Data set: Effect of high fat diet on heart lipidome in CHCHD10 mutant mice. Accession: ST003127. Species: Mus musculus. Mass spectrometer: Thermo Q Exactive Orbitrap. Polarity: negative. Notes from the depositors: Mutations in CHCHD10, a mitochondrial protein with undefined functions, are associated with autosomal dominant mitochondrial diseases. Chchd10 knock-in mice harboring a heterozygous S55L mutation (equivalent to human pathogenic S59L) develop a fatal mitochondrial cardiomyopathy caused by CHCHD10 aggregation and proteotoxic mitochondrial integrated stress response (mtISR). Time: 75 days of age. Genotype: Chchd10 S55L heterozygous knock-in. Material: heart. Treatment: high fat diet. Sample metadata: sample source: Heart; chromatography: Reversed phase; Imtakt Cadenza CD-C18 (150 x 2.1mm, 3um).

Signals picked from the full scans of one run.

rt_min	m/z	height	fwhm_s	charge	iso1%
20.41	235.926	6.6e4	153	-	-
20.41	892.562	5.0e4	13	1	67
20.41	847.657	4.9e4	6	-	-
20.41	966.515	4.8e4	16	-	-
20.41	900.552	4.3e4	14	1	60
20.41	1277.847	4.3e4	9	1	99
20.41	924.506	4.0e4	9	-	-
20.41	1037.493	3.8e4	6	-	-
20.41	817.581	3.5e4	12	-	-
20.41	1591.189	3.3e4	8	-	-
20.43	982.539	1.4e5	12	-	-
20.43	999.530	6.9e4	12	1	73
20.43	1006.538	6.4e4	13	1	83
20.43	998.514	5.1e4	12	-	-
20.43	954.525	4.5e4	11	-	-
20.43	1023.529	4.3e4	9	-	-
20.43	973.619	3.8e4	7	-	-
20.45	904.524	9.3e4	12	1	44
20.45	930.525	8.4e4	13	-	-
20.45	860.600	6.6e4	11	1	70
20.45	879.529	6.5e4	8	-	-
20.45	956.546	4.3e4	16	-	-
20.45	1239.780	4.1e4	16	1	69
20.45	972.523	3.7e4	12	-	-
20.45	947.511	3.6e4	11	-	-
20.45	877.555	3.2e4	8	-	-
20.47	868.645	2.8e5	9	1	50
20.47	819.633	1.5e5	7	1	25
20.47	809.603	9.1e4	9	1	49
20.47	1344.118	7.3e4	7	1	89
20.47	751.621	7.2e4	9	1	49
20.47	934.657	4.9e4	9	-	-
20.47	921.512	4.0e4	14	-	-
20.47	1050.527	4.0e4	11	-	-
20.47	851.519	3.3e4	11	-	-
20.49	689.402	1.2e5	8	1	47
20.49	709.459	8.5e4	8	1	45
20.49	1236.753	7.2e4	21	-	-
20.49	699.430	6.1e4	7	1	34
20.49	888.681	3.5e4	7	-	-
20.51	564.535	3.0e5	9	1	41
20.51	724.520	1.7e5	9	1	62
20.51	725.380	5.8e4	9	-	-
20.51	393.172	5.0e4	18	-	-
20.51	727.375	4.7e4	7	-	-
20.51	407.188	4.6e4	13	-	-
20.51	1367.982	3.8e4	88	-	-
20.51	736.567	3.7e4	7	-	-
20.51	827.518	3.3e4	11	-	-
20.53	820.587	1.8e5	9	1	49
20.53	876.715	4.3e4	5	-	-
20.53	890.729	4.0e4	9	-	-
20.53	1047.623	3.4e4	13	-	-
20.55	271.055	4.9e4	33	-	-
20.55	410.162	3.7e4	11	-	-
20.57	865.571	3.4e5	9	1	49
20.57	916.567	2.1e5	9	-	-
20.57	1016.727	1.5e5	9	1	67
20.57	843.591	1.3e5	9	1	52
20.57	595.543	9.8e4	9	1	48
20.57	984.552	7.2e4	16	1	72
20.57	1001.544	5.2e4	7	-	-
20.57	762.604	4.9e4	9	-	-
20.57	906.540	4.8e4	7	-	-
20.57	780.355	4.1e4	5	-	-
20.57	396.146	4.0e4	14	-	-
20.57	891.575	3.9e4	9	-	-
20.57	652.547	3.9e4	8	-	-
20.57	929.529	3.5e4	8	-	-
20.59	872.580	2.8e5	13	1	57
20.59	662.574	9.7e4	14	1	48
20.59	940.567	9.1e4	9	1	59
20.59	933.557	8.7e4	9	1	54
20.59	862.550	6.8e4	14	-	-
20.59	379.156	6.1e4	29	-	-
20.59	950.549	4.5e4	8	1	70
20.59	957.558	4.2e4	9	-	-
20.59	978.540	3.7e4	9	-	-
20.59	840.550	3.5e4	6	-	-
20.61	889.570	1.4e5	11	-	-
20.61	715.418	4.7e4	7	-	-
20.61	910.553	4.2e4	6	-	-
20.61	732.555	3.5e4	9	-	-
20.63	758.571	3.1e5	12	1	54
20.63	777.637	4.8e4	9	-	-
20.63	826.560	4.5e4	12	1	84
20.63	1058.700	4.4e4	6	-	-
20.63	1007.701	3.6e4	8	1	68
20.63	735.474	3.4e4	8	-	-
20.65	990.711	3.0e5	9	1	52
20.65	822.605	3.0e5	9	1	46
20.65	679.564	1.4e5	14	1	31
20.65	590.551	1.4e5	11	1	45
20.65	787.523	6.7e4	11	-	-
20.65	996.620	6.2e4	26	1	58
20.65	945.617	5.7e4	8	-	-
20.65	808.586	5.4e4	9	-	-
20.67	928.627	2.6e5	13	1	53
20.67	877.629	1.8e5	13	1	60
20.67	695.547	1.1e5	19	1	56
